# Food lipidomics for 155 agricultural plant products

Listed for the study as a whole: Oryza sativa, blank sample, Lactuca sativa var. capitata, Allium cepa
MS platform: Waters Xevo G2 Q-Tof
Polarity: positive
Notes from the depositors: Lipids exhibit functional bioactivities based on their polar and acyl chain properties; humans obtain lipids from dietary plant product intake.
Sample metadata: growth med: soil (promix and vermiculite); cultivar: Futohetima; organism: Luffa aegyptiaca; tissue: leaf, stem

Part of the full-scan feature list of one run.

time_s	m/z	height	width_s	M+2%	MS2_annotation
242	744.550	1.5e4	15	14
242	752.524	1.4e4	8	-
242	1443.041	1.1e4	11	-
242	1454.025	9.9e3	11	-
242	1489.049	7.6e3	13	-
242	687.491	7.3e3	8	-
242	1465.035	6.9e3	8	-
242	1543.091	5.6e3	8	66
242	1564.126	5.3e3	8	61
242	1456.033	4.0e3	11	-
242	880.590	2.4e3	13	-
242	1559.090	2.1e3	15	-
242	1483.056	1.8e3	17	-
244	934.644	3.7e4	9	-
244	1523.087	4.2e3	6	-
246	732.550	2.0e4	9	-
246	690.503	2.7e3	19	-
248	772.577	1.2e4	15	-
248	903.557	2.1e3	22	-
250	758.568	1.9e6	11	11	PC 34:2, C42H80NO8P [M+H]+
250	770.574	2.6e5	9	-
250	1518.142	2.4e4	11	-
250	1555.150	9.0e3	9	-
250	1472.080	8.0e3	13	-
250	816.623	7.6e3	9	-
250	1446.060	5.4e3	13	-
250	731.543	4.3e3	15	-
250	1561.142	4.2e3	7	-
250	753.550	4.2e3	9	-
250	1422.066	3.9e3	7	-
250	1520.129	3.5e3	9	-
250	601.523	2.7e3	20	-
253	808.592	7.1e5	9	-	MGDG 37:5, C46H78O10 [M+NH4]+
253	716.521	4.3e5	9	12	PE 34:2, C39H74NO8P [M+H]+
253	810.600	1.1e5	6	-
253	577.518	5.0e4	9	-
253	1474.091	3.8e4	11	-
253	749.532	2.9e4	9	-
253	1465.052	1.7e4	6	38
253	1549.135	1.3e4	6	-
253	791.566	9.7e3	17	-
253	1513.115	6.5e3	6	-
253	866.605	3.2e3	9	-
253	1545.130	2.9e3	20	92
253	759.401	2.7e3	17	-
253	1552.138	2.4e3	13	-
253	1559.153	1.9e3	13	-
255	796.586	3.8e5	8	15	C45H83NO8P+
255	960.663	3.2e4	6	-
255	910.645	1.6e4	13	-
255	754.543	8.8e3	18	-
255	1500.105	5.6e3	20	-
255	1576.151	3.7e3	15	-
255	1497.095	3.3e3	16	-
255	1485.075	2.0e3	18	-
257	706.537	1.0e4	11	-
257	746.572	5.0e3	13	-
257	1473.088	4.0e3	17	-
257	1486.100	1.9e3	13	-
257	919.567	1.9e3	17	43
259	579.534	6.6e4	9	-
259	630.508	5.0e4	7	-
259	751.548	3.8e4	9	-
259	1535.131	8.6e3	7	46
259	1510.119	6.1e3	13	-
259	1502.095	4.8e3	15	-
261	784.583	6.5e5	13	13
261	822.604	2.2e4	9	-
261	748.587	8.1e3	9	-
261	1568.163	6.4e3	9	-
261	842.643	4.8e3	11	-
261	1542.149	4.8e3	16	-
261	613.484	4.0e3	13	-
261	925.535	3.1e3	13	-
264	734.567	7.9e4	9	10
264	742.536	6.0e4	9	-	PE 36:3, C41H76NO8P [M+H]+
264	430.379	4.4e4	7	-
264	429.372	1.7e4	11	-
264	1528.125	2.6e3	7	-
264	551.421	2.0e3	15	-
266	772.582	3.2e5	9	14	C43H82NO8P [M+H]+
266	810.601	1.1e5	9	14	PC 38:4, C46H84NO8P [M+H]+
266	730.534	4.7e4	6	-	PE 35:2, C40H76NO8P [M+H]+
266	926.539	3.2e3	9	-
268	760.582	1.6e5	15	13	PC 34:1, C42H82NO8P [M+H]+
268	718.537	1.6e4	8	-
270	907.519	5.7e5	8	40
272	906.514	1.2e4	13	-
272	905.506	3.2e3	12	-
272	921.501	2.6e3	6	-
274	632.523	9.2e4	7	-	DG 36:5, C39H66O5 [M+NH4]+
274	798.600	5.3e4	15	-	C45H85NO8P+
274	896.676	4.0e3	9	-
274	837.629	1.8e3	11	-
276	968.548	4.6e3	15	-
276	708.552	4.3e3	9	-
278	786.598	4.4e5	11	14	C44H85NO8P+
278	744.552	3.3e4	9	-
278	988.688	1.2e4	9	-
278	844.654	4.0e3	11	-
278	808.582	2.1e3	11	-
281	824.621	3.5e4	9	14	C47H86NO10+
281	775.604	7.9e3	8	-
283	889.511	4.9e3	10	-
285	907.520	1.5e5	6	44
285	776.614	7.3e4	13	13
285	569.433	1.0e4	10	-
285	568.425	6.3e3	8	-
287	886.552	2.4e3	15	-
289	608.523	2.3e5	9	-
289	816.651	3.9e4	7	14
289	591.496	2.7e4	9	-
289	770.566	1.6e4	9	-
289	650.565	8.5e3	7	-
289	313.274	6.3e3	17	-
289	637.553	2.5e3	11	-
291	812.612	5.7e4	11	-	PC 38:3, C46H86NO8P [M+H]+
291	646.536	1.1e4	9	21
291	573.486	8.8e3	9	12
293	634.537	6.5e4	9	-
293	617.510	5.8e3	12	-
293	676.581	3.7e3	9	-
293	763.603	3.0e3	12	-
293	639.496	2.6e3	6	-
295	800.611	6.0e4	13	14	C45H87NO8P+
295	779.628	3.4e3	10	-
297	891.520	4.7e4	7	38
297	890.512	6.1e3	9	-
297	599.503	4.1e3	12	-
297	903.558	4.0e3	7	-
297	869.554	2.4e3	5	-
297	842.587	1.7e3	21	-
299	788.610	4.5e4	12	24	PC 36:1, C44H86NO8P [M+H]+
299	799.645	2.2e3	7	-
301	826.632	7.7e3	12	20
302	429.371	3.2e3	19	-
303	830.664	1.0e4	7	9
306	610.539	1.3e5	7	-	DG 34:2, C37H68O5 [M+NH4]+
306	663.451	3.8e4	7	-
306	772.580	1.3e4	9	-
306	680.477	1.1e4	7	-
306	313.273	9.4e3	11	-
306	909.531	8.6e3	7	23
306	652.583	8.0e3	9	-
306	337.275	5.8e3	6	-
306	721.504	5.6e3	7	-
306	615.496	4.8e3	8	-
306	624.552	3.3e3	7	-
306	651.566	2.2e3	9	-
308	648.555	9.4e3	8	-
308	551.424	3.2e3	9	-
308	925.538	2.7e3	12	-
309	850.653	4.1e4	6	19
309	814.630	2.6e4	10	15	PC 38:2, C46H88NO8P [M+H]+
309	575.501	1.4e4	8	-
309	802.633	2.2e3	8	-
311	885.551	9.6e4	7	21
311	886.552	6.1e4	13	8
311	804.645	2.6e4	7	-
311	636.555	2.2e4	6	20	DG 36:3, C39H70O5 [M+NH4]+
316	893.540	9.7e5	9	37
316	895.420	5.6e3	8	-
316	895.880	2.3e3	6	-
316	1340.308	2.2e3	6	-
317	892.533	1.1e5	9	-
319	844.685	5.2e4	7	14	C48H93NO10 [M+H]+
319	570.441	9.2e3	8	10
319	907.521	7.0e3	9	-
319	937.531	5.2e3	10	46
319	891.524	5.0e3	8	-
321	885.552	1.7e4	10	-
321	798.599	1.1e4	9	-	C45H85NO8P+
321	908.527	6.6e3	9	-
323	552.431	3.8e4	19	12
323	624.556	7.1e3	10	-
323	786.600	4.6e3	18	-
323	788.614	3.4e3	14	-
323	951.601	2.6e3	11	-
323	806.661	2.2e3	8	-
323	662.573	2.2e3	8	-
325	612.555	2.2e4	8	-	DG 34:1, C37H70O5 [M+NH4]+
325	953.566	1.6e4	10	40
325	840.646	7.0e3	15	-
325	756.553	3.5e3	46	-
325	551.503	3.4e3	8	-
325	870.622	2.8e3	13	-
325	952.575	2.5e3	12	-
327	826.676	3.9e4	10	-
327	668.618	7.5e3	6	-
327	808.664	7.1e3	10	-
327	815.631	3.7e3	17	-
327	589.522	2.6e3	8	-
329	852.668	4.5e4	13	-
329	535.429	2.7e4	11	9
329	545.508	1.5e4	7	-
329	784.659	1.5e4	9	-
329	976.737	6.4e3	11	-
329	828.649	5.1e3	17	-
329	577.518	4.5e3	6	-
331	858.698	1.8e4	7	-	C49H95NO10 [M+H]+
